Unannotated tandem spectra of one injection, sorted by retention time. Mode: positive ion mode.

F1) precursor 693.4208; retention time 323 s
133.087 / 1.000
124.082 / 0.615
177.114 / 0.512
89.060 / 0.468
144.079 / 0.404
221.139 / 0.322
102.069 / 0.297
146.095 / 0.267
166.092 / 0.249
188.104 / 0.242
210.117 / 0.188
155.099 / 0.183
254.141 / 0.181
199.124 / 0.169
190.120 / 0.138
265.162 / 0.135
134.089 / 0.123
87.043 / 0.112
117.094 / 0.109
80.056 / 0.108
232.132 / 0.100
263.147 / 0.097
161.118 / 0.092
175.098 / 0.081
219.125 / 0.078
73.027 / 0.075
309.189 / 0.075
168.105 / 0.069

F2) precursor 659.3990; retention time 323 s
133.087 / 1.000
89.060 / 0.726
124.081 / 0.716
166.091 / 0.490
102.068 / 0.412
144.078 / 0.398
177.114 / 0.344
221.140 / 0.238
155.100 / 0.203
80.055 / 0.198
188.105 / 0.186
232.132 / 0.160
146.095 / 0.155
87.045 / 0.146
117.092 / 0.134
168.108 / 0.104
111.074 / 0.101
210.121 / 0.099
280.153 / 0.098
199.126 / 0.097
276.159 / 0.082
73.030 / 0.080
161.119 / 0.080
234.146 / 0.078
113.060 / 0.067
265.149 / 0.066
178.114 / 0.062
254.147 / 0.061

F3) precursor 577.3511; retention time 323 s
133.087 / 1.000
89.061 / 0.509
102.069 / 0.451
166.092 / 0.373
177.114 / 0.357
124.082 / 0.313
188.105 / 0.214
221.142 / 0.203
144.078 / 0.194
146.094 / 0.154
210.118 / 0.143
80.055 / 0.131
73.030 / 0.118
168.109 / 0.114
117.091 / 0.086
232.130 / 0.079
87.044 / 0.078
235.793 / 0.077
254.146 / 0.076
155.100 / 0.072
175.097 / 0.055
276.160 / 0.052
575.310 / 0.051
199.130 / 0.050
569.307 / 0.046
270.892 / 0.043
212.133 / 0.043
265.162 / 0.042

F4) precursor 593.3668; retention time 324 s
133.086 / 1.000
177.113 / 0.627
89.060 / 0.519
124.081 / 0.474
102.069 / 0.462
166.091 / 0.349
146.094 / 0.298
144.078 / 0.271
155.100 / 0.269
80.055 / 0.210
221.139 / 0.201
168.107 / 0.189
188.104 / 0.188
87.045 / 0.122
232.130 / 0.108
117.091 / 0.085
254.143 / 0.080
134.087 / 0.080
73.029 / 0.075
210.116 / 0.066
131.075 / 0.062
167.095 / 0.059
437.243 / 0.053
349.196 / 0.053
276.155 / 0.051
569.319 / 0.051
199.127 / 0.050
265.138 / 0.049

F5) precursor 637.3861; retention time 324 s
133.087 / 1.000
177.113 / 0.831
89.061 / 0.618
124.081 / 0.434
166.092 / 0.341
146.094 / 0.283
102.069 / 0.247
199.126 / 0.229
144.077 / 0.195
188.102 / 0.187
221.138 / 0.150
80.054 / 0.146
155.100 / 0.129
134.092 / 0.125
276.152 / 0.112
210.119 / 0.110
254.146 / 0.109
265.163 / 0.102
279.822 / 0.099
309.196 / 0.085
131.072 / 0.080
168.108 / 0.080
117.094 / 0.071
191.770 / 0.068
87.046 / 0.062
232.129 / 0.062
190.122 / 0.051
193.112 / 0.051

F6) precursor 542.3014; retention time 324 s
162.113 / 1.000
133.086 / 0.364
483.214 / 0.137
89.061 / 0.135
177.114 / 0.115
124.081 / 0.109
166.092 / 0.102
146.095 / 0.096
144.078 / 0.094
188.107 / 0.087
232.130 / 0.074
155.099 / 0.073
80.055 / 0.071
73.028 / 0.066
163.118 / 0.060
210.114 / 0.057
221.140 / 0.049
102.067 / 0.049
168.104 / 0.042
103.040 / 0.039
271.130 / 0.038
131.072 / 0.036
179.107 / 0.035
174.075 / 0.034
175.093 / 0.031

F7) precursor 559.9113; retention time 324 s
133.087 / 1.000
89.060 / 0.732
177.115 / 0.582
124.082 / 0.408
144.078 / 0.363
102.068 / 0.301
188.105 / 0.267
221.138 / 0.237
90.065 / 0.184
87.044 / 0.171
166.090 / 0.168
525.284 / 0.160
146.095 / 0.147
210.118 / 0.144
155.101 / 0.138
73.029 / 0.121
134.091 / 0.097
58.042 / 0.096
80.054 / 0.093
557.331 / 0.091
178.116 / 0.086
481.263 / 0.082
164.096 / 0.079
117.092 / 0.074
254.143 / 0.070
153.082 / 0.066
199.124 / 0.065
235.791 / 0.061

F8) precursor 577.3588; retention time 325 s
133.087 / 1.000
89.061 / 0.687
102.068 / 0.566
177.115 / 0.528
124.082 / 0.520
166.089 / 0.438
146.094 / 0.333
144.078 / 0.282
80.055 / 0.248
210.116 / 0.240
73.029 / 0.226
221.137 / 0.225
188.104 / 0.209
155.101 / 0.196
254.143 / 0.174
117.091 / 0.172
87.045 / 0.131
232.132 / 0.116
175.088 / 0.105
190.122 / 0.100
437.242 / 0.100
481.267 / 0.095
131.068 / 0.094
165.086 / 0.093
199.126 / 0.090
178.118 / 0.082
265.145 / 0.075
168.106 / 0.069

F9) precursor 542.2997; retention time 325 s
162.114 / 1.000
89.060 / 0.207
73.028 / 0.106
381.186 / 0.097
339.178 / 0.080
133.087 / 0.075
163.117 / 0.070
483.219 / 0.065
103.039 / 0.050
177.115 / 0.047
102.068 / 0.041
124.084 / 0.036
87.045 / 0.031

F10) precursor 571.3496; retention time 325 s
133.087 / 1.000
89.060 / 0.451
177.114 / 0.359
124.083 / 0.349
166.091 / 0.316
102.069 / 0.304
188.106 / 0.243
144.080 / 0.237
87.045 / 0.202
221.141 / 0.184
80.055 / 0.180
146.094 / 0.176
73.030 / 0.165
232.130 / 0.153
210.120 / 0.146
155.099 / 0.135
178.116 / 0.094
131.071 / 0.079
117.093 / 0.071
190.120 / 0.064
254.145 / 0.057
235.793 / 0.055
191.769 / 0.053
90.066 / 0.051
168.109 / 0.050
294.833 / 0.049
236.136 / 0.047
230.112 / 0.046

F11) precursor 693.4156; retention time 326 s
133.087 / 1.000
177.113 / 0.644
89.061 / 0.348
124.081 / 0.330
166.090 / 0.258
254.139 / 0.222
102.069 / 0.216
232.129 / 0.203
146.092 / 0.192
221.142 / 0.157
210.116 / 0.156
87.045 / 0.152
188.104 / 0.144
243.155 / 0.140
131.071 / 0.137
175.099 / 0.113
168.103 / 0.112
117.093 / 0.104
199.125 / 0.103
515.282 / 0.102
178.117 / 0.089
279.818 / 0.086
155.102 / 0.085
190.117 / 0.079
371.225 / 0.077
298.161 / 0.073
144.081 / 0.072
309.169 / 0.071

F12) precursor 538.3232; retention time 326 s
162.114 / 1.000
133.088 / 0.427
89.061 / 0.376
146.095 / 0.348
124.081 / 0.249
166.092 / 0.233
483.209 / 0.224
177.114 / 0.210
188.102 / 0.162
144.080 / 0.153
102.068 / 0.151
221.139 / 0.146
232.129 / 0.134
505.201 / 0.117
155.103 / 0.106
73.031 / 0.084
80.057 / 0.079
248.814 / 0.072
276.153 / 0.068
483.256 / 0.067
395.878 / 0.061
178.114 / 0.056
355.258 / 0.055
87.044 / 0.054
210.119 / 0.051
463.238 / 0.051
465.249 / 0.051
393.204 / 0.050

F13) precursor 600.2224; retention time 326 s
133.087 / 1.000
177.113 / 0.382
102.068 / 0.337
124.082 / 0.286
89.060 / 0.284
144.077 / 0.269
188.104 / 0.248
166.090 / 0.243
146.093 / 0.171
155.100 / 0.165
73.028 / 0.134
232.131 / 0.126
221.139 / 0.124
80.054 / 0.112
210.116 / 0.102
190.124 / 0.087
168.108 / 0.077
254.145 / 0.071
134.088 / 0.071
565.155 / 0.067
178.117 / 0.061
111.072 / 0.060
265.164 / 0.059
87.045 / 0.057
276.155 / 0.055
569.309 / 0.055
191.768 / 0.051
299.137 / 0.049

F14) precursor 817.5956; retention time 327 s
355.264 / 1.000
373.275 / 0.982
374.278 / 0.283
356.268 / 0.267
391.285 / 0.045
371.259 / 0.044
337.254 / 0.038
375.280 / 0.038
357.271 / 0.036

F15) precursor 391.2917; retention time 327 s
355.265 / 1.000
213.165 / 0.713
159.118 / 0.579
145.102 / 0.521
147.117 / 0.494
119.086 / 0.471
133.101 / 0.431
105.070 / 0.412
107.086 / 0.401
171.117 / 0.298
131.086 / 0.291
199.149 / 0.281
157.102 / 0.278
356.269 / 0.276
161.133 / 0.252
185.134 / 0.234
95.086 / 0.224
93.070 / 0.208
121.101 / 0.201
135.117 / 0.187
143.086 / 0.185
81.071 / 0.178
173.134 / 0.173
261.186 / 0.172
91.055 / 0.165
215.180 / 0.158
227.179 / 0.156
245.155 / 0.156

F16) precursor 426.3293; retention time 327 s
355.264 / 1.000
356.267 / 0.210
411.221 / 0.162
213.165 / 0.111
393.212 / 0.093
199.150 / 0.070
145.102 / 0.069
159.119 / 0.068
245.154 / 0.067
227.181 / 0.065
373.275 / 0.061
147.117 / 0.060
247.171 / 0.054
273.185 / 0.053
227.143 / 0.053
371.258 / 0.052
254.204 / 0.052
133.103 / 0.051
259.171 / 0.043
337.254 / 0.041
261.185 / 0.040
255.214 / 0.039
319.245 / 0.039
357.270 / 0.038
105.070 / 0.037
183.117 / 0.036
107.087 / 0.036
121.102 / 0.036

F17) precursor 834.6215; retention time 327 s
431.277 / 1.000
373.275 / 0.371
355.264 / 0.237
429.262 / 0.167
426.322 / 0.161
432.281 / 0.106
374.278 / 0.106
356.267 / 0.077
427.326 / 0.050
391.284 / 0.041
449.286 / 0.032

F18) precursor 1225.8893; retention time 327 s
817.581 / 1.000
818.585 / 0.510
373.275 / 0.420
819.588 / 0.147
799.571 / 0.118
355.264 / 0.106
374.279 / 0.099
800.574 / 0.067
391.285 / 0.054
820.592 / 0.033

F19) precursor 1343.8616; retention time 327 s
839.563 / 1.000
840.568 / 0.534
841.572 / 0.140
837.549 / 0.031

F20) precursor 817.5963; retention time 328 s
355.264 / 1.000
373.275 / 0.971
374.278 / 0.284
356.267 / 0.273
337.253 / 0.047
391.285 / 0.045
357.271 / 0.037
375.281 / 0.035
371.260 / 0.033

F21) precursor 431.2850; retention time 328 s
355.263 / 1.000
429.234 / 0.979
393.212 / 0.588
411.220 / 0.564
356.268 / 0.357
412.226 / 0.222
394.215 / 0.168
227.180 / 0.160
213.163 / 0.158
145.101 / 0.137
199.153 / 0.131
147.120 / 0.127
254.206 / 0.124
159.117 / 0.120
357.270 / 0.110
117.071 / 0.093
245.158 / 0.092
273.188 / 0.088
79.057 / 0.084
119.085 / 0.081
211.148 / 0.078
161.130 / 0.076
173.135 / 0.072
105.069 / 0.070
227.154 / 0.064
229.160 / 0.064
201.164 / 0.063
337.251 / 0.062

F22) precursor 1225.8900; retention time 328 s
817.581 / 1.000
818.586 / 0.521
373.276 / 0.345
819.586 / 0.150
799.570 / 0.114
355.265 / 0.101
374.280 / 0.084
800.572 / 0.074
391.285 / 0.057
820.587 / 0.032

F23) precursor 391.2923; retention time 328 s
355.264 / 1.000
213.165 / 0.708
159.118 / 0.437
145.102 / 0.418
133.102 / 0.405
105.070 / 0.359
119.086 / 0.357
147.117 / 0.354
107.086 / 0.293
161.135 / 0.280
185.134 / 0.258
157.103 / 0.219
356.267 / 0.199
93.070 / 0.193
171.118 / 0.189
201.165 / 0.174
131.087 / 0.174
199.149 / 0.170
197.135 / 0.169
259.171 / 0.159
214.167 / 0.153
121.101 / 0.152
149.134 / 0.151
91.054 / 0.146
207.139 / 0.146
143.086 / 0.141
135.118 / 0.141
175.149 / 0.136

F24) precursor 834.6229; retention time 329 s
431.277 / 1.000
373.275 / 0.428
355.264 / 0.280
426.321 / 0.214
429.261 / 0.147
374.278 / 0.118
432.281 / 0.106
356.267 / 0.076
427.325 / 0.072
391.285 / 0.062
817.584 / 0.033
449.288 / 0.032

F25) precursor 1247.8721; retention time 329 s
839.563 / 1.000
840.566 / 0.595
431.277 / 0.279
818.586 / 0.165
841.571 / 0.152
426.322 / 0.095
835.608 / 0.071
819.586 / 0.065
432.279 / 0.060
427.325 / 0.058
817.573 / 0.053
842.570 / 0.043
836.615 / 0.036
834.609 / 0.032
429.264 / 0.031

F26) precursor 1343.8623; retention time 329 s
839.563 / 1.000
840.566 / 0.512
841.571 / 0.149
431.276 / 0.046
837.558 / 0.043
842.575 / 0.039

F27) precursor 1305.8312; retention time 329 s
897.521 / 1.000
898.526 / 0.476
899.520 / 0.353
489.236 / 0.288
900.523 / 0.151
840.570 / 0.135
491.237 / 0.105
839.565 / 0.091
490.239 / 0.078
861.541 / 0.067
895.512 / 0.065
841.562 / 0.051
901.536 / 0.048
896.513 / 0.047
862.553 / 0.042
487.219 / 0.035

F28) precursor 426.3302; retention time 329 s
355.264 / 1.000
356.269 / 0.216
411.217 / 0.124
245.152 / 0.106
199.149 / 0.097
101.061 / 0.073
105.070 / 0.069
159.118 / 0.068
213.164 / 0.066
393.208 / 0.061
161.134 / 0.061
337.252 / 0.058
145.099 / 0.053
259.170 / 0.051
227.178 / 0.051
107.085 / 0.047
247.171 / 0.047
227.149 / 0.044
109.102 / 0.043
357.270 / 0.043
373.276 / 0.043
374.283 / 0.040
273.189 / 0.040
119.087 / 0.039
209.141 / 0.038
372.263 / 0.038
147.115 / 0.035
319.243 / 0.035

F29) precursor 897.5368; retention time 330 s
489.236 / 1.000
490.242 / 0.318
491.235 / 0.220
487.226 / 0.117
431.278 / 0.105
861.538 / 0.086
897.526 / 0.057
492.236 / 0.049
855.521 / 0.042
859.527 / 0.041
432.281 / 0.038
856.524 / 0.038
862.547 / 0.037
133.087 / 0.035
493.241 / 0.034
857.521 / 0.033

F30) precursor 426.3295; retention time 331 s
355.264 / 1.000
356.270 / 0.265
199.148 / 0.167
393.214 / 0.129
147.119 / 0.112
245.156 / 0.103
337.252 / 0.101
145.101 / 0.088
411.226 / 0.081
213.165 / 0.080
247.178 / 0.076
254.210 / 0.069
229.160 / 0.063
133.102 / 0.062
167.111 / 0.061
148.123 / 0.060
209.129 / 0.059
273.183 / 0.057
173.135 / 0.053
159.120 / 0.051
171.117 / 0.051
225.163 / 0.050
157.100 / 0.049
295.158 / 0.048
185.133 / 0.046
189.167 / 0.045
193.122 / 0.045
79.057 / 0.042

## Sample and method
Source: Homo sapiens
Instrument: maXis
Sample: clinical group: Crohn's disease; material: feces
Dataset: IBD 200 Human Fecal and Serum Samples 020520
